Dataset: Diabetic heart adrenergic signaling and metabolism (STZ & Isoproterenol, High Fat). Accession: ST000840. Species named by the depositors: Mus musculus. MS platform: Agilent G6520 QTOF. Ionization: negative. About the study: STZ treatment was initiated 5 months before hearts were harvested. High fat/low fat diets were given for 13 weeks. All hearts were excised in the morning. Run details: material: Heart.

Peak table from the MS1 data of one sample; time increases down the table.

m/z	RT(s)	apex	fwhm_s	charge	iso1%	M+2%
297.805	1610	7.2e2	7	-	-	-
649.322	1610	7.1e2	17	-	-	-
400.036	1611	9.2e2	17	-	-	-
683.310	1611	8.1e2	7	-	-	-
414.233	1611	8.1e2	38	-	-	-
527.255	1611	7.3e2	14	-	-	-
603.319	1611	6.7e2	15	-	-	-
757.353	1611	6.6e2	4	-	-	-
290.892	1612	9.7e2	16	-	-	-
223.014	1612	9.0e2	7	-	-	-
304.150	1612	8.9e2	6	-	-	-
430.226	1612	7.5e2	33	-	-	-
603.932	1612	6.8e2	14	-	-	-
621.321	1612	6.7e2	9	-	-	-
641.315	1612	6.4e2	5	-	-	-
674.344	1613	1.3e3	7	-	-	-
565.295	1613	1.2e3	24	-	-	-
460.261	1613	8.0e2	16	-	-	-
486.234	1613	7.3e2	15	-	-	-
532.282	1613	7.1e2	18	-	-	-
556.295	1613	6.5e2	5	-	-	-
477.262	1614	1.1e3	12	-	-	-
566.287	1614	7.2e2	27	-	-	-
420.227	1614	7.0e2	18	-	-	-
547.288	1614	7.0e2	8	-	-	-
793.339	1614	6.7e2	8	-	-	-
676.330	1614	6.4e2	8	-	-	-
318.870	1615	8.7e2	10	-	-	-
344.964	1615	8.5e2	8	-	-	-
321.175	1615	7.8e2	7	-	-	-
681.339	1616	6.9e2	12	-	-	-
193.045	1616	6.6e2	14	-	-	-
757.363	1616	6.5e2	12	-	-	-
177.029	1617	1.0e3	24	-	-	-
261.112	1617	9.3e2	63	-	-	-
304.154	1617	8.5e2	50	-	-	-
216.902	1617	6.6e2	16	-	-	-
423.025	1618	9.4e2	4	-	-	-
316.864	1618	7.3e2	4	-	-	-
546.284	1618	6.5e2	11	-	-	-
